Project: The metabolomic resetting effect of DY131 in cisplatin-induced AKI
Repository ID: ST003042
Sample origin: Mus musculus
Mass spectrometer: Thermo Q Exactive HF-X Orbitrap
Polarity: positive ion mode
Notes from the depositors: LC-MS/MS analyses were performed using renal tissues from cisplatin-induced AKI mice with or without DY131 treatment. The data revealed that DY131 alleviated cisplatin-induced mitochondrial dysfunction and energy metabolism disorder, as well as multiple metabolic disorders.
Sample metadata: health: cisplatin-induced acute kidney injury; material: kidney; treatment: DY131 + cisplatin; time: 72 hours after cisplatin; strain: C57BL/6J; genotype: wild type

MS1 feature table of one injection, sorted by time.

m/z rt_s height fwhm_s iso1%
140.0 414 2.0e5 5 -
164.1 414 1.3e5 4 -
470.1 414 1.3e5 4 -
127.1 414 4.9e4 4 -
209.2 415 5.2e4 5 -
186.1 415 3.9e5 4 -
201.0 415 1.5e5 5 -
308.1 415 1.2e5 5 -
348.1 416 3.3e5 5 -
231.1 416 1.7e5 3 -
364.1 416 1.5e5 4 -
243.1 416 7.6e4 5 -
246.1 416 6.4e4 15 -
317.1 417 1.2e5 5 -
206.1 417 7.5e4 32 -
147.6 418 3.6e5 3 -
192.0 418 2.6e5 7 -
189.1 418 2.5e5 5 -
89.1 418 1.8e5 4 -
256.1 418 1.8e5 10 -
239.1 418 9.8e4 10 -
214.0 418 7.7e4 8 -
808.1 419 2.9e5 3 -
348.2 419 1.2e5 7 -
343.2 419 8.6e4 8 -
80.0 419 4.9e4 9 -
288.2 420 1.1e5 24 -
365.1 421 1.8e5 6 -
381.1 421 1.4e5 5 -
405.2 421 1.0e5 7 -
333.2 421 8.8e4 5 -
139.1 421 8.7e4 15 -
388.2 422 1.1e5 3 -
231.1 422 7.7e4 7 -
199.0 422 3.9e4 17 -
225.2 423 1.8e5 42 -
141.1 423 1.8e5 150 -
473.2 423 1.7e5 5 -
109.1 423 1.4e5 44 -
83.1 424 2.5e5 28 -
202.1 424 1.9e5 3 -
194.1 424 6.8e4 7 -
140.1 424 6.5e4 9 -
220.1 424 4.5e4 5 -
201.1 424 3.9e4 6 -
331.2 424 3.0e4 8 -
191.1 424 2.6e4 7 -
208.2 425 2.7e5 31 -
615.3 425 1.4e5 5 -
439.1 426 1.1e5 4 -
153.1 426 9.2e4 162 -
88.0 427 3.5e5 7 -
303.1 427 1.4e5 6 -
269.1 427 1.2e5 4 -
402.2 427 9.3e4 4 -
348.1 427 8.9e4 7 -
93.0 427 6.5e4 20 -
200.1 427 3.4e4 7 -
81.0 427 3.3e4 7 -
274.1 427 3.3e4 13 -
345.1 427 3.0e4 7 -
260.2 428 3.7e5 6 -
229.1 428 3.1e5 24 -
190.1 428 7.7e4 5 -
263.1 428 2.7e5 4 -
184.1 428 2.3e5 5 -
361.2 428 1.5e5 5 -
401.2 428 4.3e4 6 -
256.1 429 3.3e5 7 -
264.1 429 2.8e5 5 -
292.1 429 1.2e5 4 -
457.1 429 8.7e4 5 -
347.2 429 4.8e4 8 -
146.1 429 4.6e4 41 -
209.2 429 3.6e4 13 -
151.1 429 2.6e4 49 -
98.1 430 3.6e5 5 -
205.1 430 3.4e5 4 -
299.1 430 2.3e5 5 -
172.1 430 2.2e5 4 -
185.1 430 9.4e4 5 -
304.1 430 8.6e4 5 -
354.2 430 3.7e4 22 -
284.2 431 1.2e5 18 -
95.1 431 1.2e5 37 -
129.1 431 9.8e4 19 -
310.2 431 7.3e4 13 -
419.3 431 2.6e4 33 -
341.2 431 1.9e4 14 -
470.0 432 1.8e5 4 -
108.1 432 8.0e4 26 -
340.2 432 2.9e4 14 -
328.2 432 2.5e4 11 -
326.2 432 2.4e4 6 -
82.1 432 1.9e4 30 -
115.1 434 3.6e4 33 -
783.2 434 2.4e4 4 -
338.1 435 4.3e4 6 -
408.1 435 2.5e4 6 -
322.2 435 1.6e4 15 -
164.1 436 9.6e4 17 -
139.1 436 8.1e4 19 -
140.1 436 7.7e4 11 -
191.1 436 6.5e4 5 -
167.1 436 3.0e4 30 -
155.5 436 2.3e4 13 -
314.2 436 2.3e4 4 -
289.1 436 2.0e4 7 -
210.2 436 2.0e4 6 -
179.1 436 1.6e4 8 -
285.1 437 2.3e5 6 -
286.1 437 1.9e5 9 -
388.2 437 1.6e5 3 20
601.3 437 8.2e4 4 -
839.1 437 4.9e4 7 40
212.2 437 4.2e4 35 -
411.2 437 3.4e4 12 -
270.1 437 3.3e4 11 -
227.2 437 2.8e4 4 -
218.1 437 2.7e4 25 -
428.0 437 2.5e4 6 -
196.1 437 1.6e4 9 -
344.1 438 2.3e5 4 19
459.2 438 7.4e4 5 -
113.1 438 6.3e4 62 -
402.2 438 5.8e4 6 -
235.1 438 4.6e4 6 -
298.1 438 4.6e4 6 -
367.2 438 3.3e4 12 -
366.1 438 2.3e4 9 -
430.2 438 2.1e4 14 -
249.1 439 3.3e5 4 8
332.1 439 6.8e4 6 -
317.2 439 4.7e4 4 -
158.1 439 4.1e4 31 -
272.1 439 3.1e4 4 -
195.1 439 2.6e4 12 -
291.1 439 2.4e4 8 -
411.7 439 2.1e4 12 -
227.1 440 2.5e5 9 -
319.1 440 2.4e5 4 -
276.1 440 2.1e5 3 -
309.1 440 1.5e5 6 -
331.1 440 6.6e4 6 -
447.1 440 2.8e4 9 -
248.1 441 1.1e5 4 -
204.1 441 6.2e4 7 -
233.1 441 3.1e4 5 -
215.0 441 3.0e4 11 -
253.2 441 1.2e4 11 -
373.1 442 7.4e4 7 -
221.1 442 5.0e4 5 -
363.1 442 4.9e4 3 -
271.1 442 3.8e4 10 -
305.1 442 3.4e4 6 -
150.1 442 2.6e4 47 -
142.0 442 2.9e5 5 -
395.1 442 6.7e4 4 -
159.1 442 6.5e4 7 -
131.1 442 4.8e4 7 -
209.2 442 4.5e4 7 -
412.1 442 4.2e4 5 -
236.1 442 3.8e4 7 -
265.0 442 2.2e4 14 -
278.1 442 1.8e4 6 -
276.1 443 3.8e5 5 -
86.1 443 5.8e4 26 -
287.1 443 5.0e4 7 -
180.1 443 4.4e4 6 -
303.1 443 4.0e4 6 -
295.1 443 3.4e4 8 -
323.2 443 2.4e4 44 -
81.0 443 1.8e4 14 -
560.1 444 2.0e5 4 -
182.1 444 1.1e5 10 16
361.2 444 1.1e5 5 -
191.1 444 6.2e4 9 -
365.2 444 6.1e4 7 -
291.1 444 4.3e4 5 -
275.1 445 3.2e5 4 -
810.1 445 7.4e4 4 -
238.1 445 4.3e4 5 -
470.2 445 3.7e4 7 -
179.1 445 1.7e4 8 -
562.1 446 2.0e5 4 17
584.1 446 4.1e4 5 -
285.1 447 1.8e5 5 -
327.1 447 5.7e4 4 -
289.2 447 5.4e4 5 -
256.3 447 5.2e4 4 -
397.2 447 3.9e4 7 -
305.1 447 2.1e4 6 -
157.1 448 3.1e5 11 -
389.2 448 1.8e5 4 -
360.1 448 8.6e4 4 -
244.1 448 4.2e4 4 -
500.1 448 3.9e4 9 -
169.1 449 3.2e5 85 -
143.1 449 2.3e5 22 -
412.1 449 1.6e5 7 -
